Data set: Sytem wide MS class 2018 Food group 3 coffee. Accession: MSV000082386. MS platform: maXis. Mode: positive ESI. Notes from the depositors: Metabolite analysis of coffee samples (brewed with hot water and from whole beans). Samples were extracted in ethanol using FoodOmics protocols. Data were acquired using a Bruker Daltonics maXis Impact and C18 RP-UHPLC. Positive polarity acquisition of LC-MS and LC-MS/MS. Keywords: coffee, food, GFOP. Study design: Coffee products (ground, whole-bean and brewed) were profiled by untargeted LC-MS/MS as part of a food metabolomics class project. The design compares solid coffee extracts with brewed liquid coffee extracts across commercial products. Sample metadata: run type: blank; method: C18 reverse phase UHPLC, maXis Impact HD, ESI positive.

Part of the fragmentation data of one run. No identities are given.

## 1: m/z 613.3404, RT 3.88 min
peak_mz:
613.3399 613.4126
RA:
100.0 4.2

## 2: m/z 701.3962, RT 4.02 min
peak_mz:
644.0082 701.3927
RA:
15.0 100.0

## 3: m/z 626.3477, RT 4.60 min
peak_mz:
413.9794 477.0000 477.9899 478.9958 540.0049 541.0064 542.0112 559.0197 622.0331 623.0330 624.0349 626.3506
RA:
2.4 3.7 2.0 4.0 4.6 11.6 2.9 6.3 5.9 100.0 24.7 4.4

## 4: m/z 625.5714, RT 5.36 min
peak_mz:
331.9511 351.9586 393.9695 413.9781 415.9755 455.9871 475.9929 477.9915 540.0054 541.0097 558.0156 622.0288 623.0328 624.0331
RA:
2.2 2.1 4.7 3.4 2.6 3.3 4.0 7.2 15.9 3.8 6.3 100.0 35.2 6.1

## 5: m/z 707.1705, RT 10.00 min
peak_mz:
707.1691
RA:
100.0

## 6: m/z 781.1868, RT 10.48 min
peak_mz:
342.7729 781.1868
RA:
4.2 100.0

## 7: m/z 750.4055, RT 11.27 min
peak_mz:
709.3821 710.3823 711.3810 712.3793 713.3842
RA:
100.0 49.9 55.0 19.1 3.3

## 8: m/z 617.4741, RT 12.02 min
peak_mz:
195.9681 413.9765 540.0060 559.5169 560.5168 561.5181 615.5767
RA:
2.5 2.7 5.5 100.0 30.9 4.6 6.5

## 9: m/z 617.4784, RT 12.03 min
peak_mz:
173.9884 295.8930 477.9881 540.0050 558.0135 559.5175 560.5218 561.5153 615.5825
RA:
4.6 5.7 4.6 13.1 5.2 100.0 42.4 5.0 11.8

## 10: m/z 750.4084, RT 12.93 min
peak_mz:
317.8824 709.3825 710.3795 711.3792 712.3804
RA:
5.5 100.0 48.6 51.7 24.8

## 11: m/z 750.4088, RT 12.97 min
peak_mz:
295.8984 709.3817 710.2896 710.3842 711.3815 712.3846 713.3860
RA:
2.5 100.0 2.7 52.4 56.9 19.0 3.4

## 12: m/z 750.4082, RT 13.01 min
peak_mz:
709.3798 710.3824 711.3806 712.3813 713.3872
RA:
100.0 46.5 52.3 17.9 3.0

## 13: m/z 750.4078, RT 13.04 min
peak_mz:
709.3802 710.3840 711.3804 712.3824 713.3829
RA:
100.0 45.7 54.2 16.9 2.1

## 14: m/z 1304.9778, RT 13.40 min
peak_mz:
622.0315 701.9600 702.9634 703.8915 703.9603 704.9543 1304.9725
RA:
8.2 100.0 12.2 4.1 40.7 5.5 12.4

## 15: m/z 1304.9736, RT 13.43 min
peak_mz:
622.0355 701.9614 702.9660 703.9589 704.9578 711.9601 713.9691 1304.9655
RA:
4.2 100.0 10.3 46.2 8.4 8.8 5.1 12.2
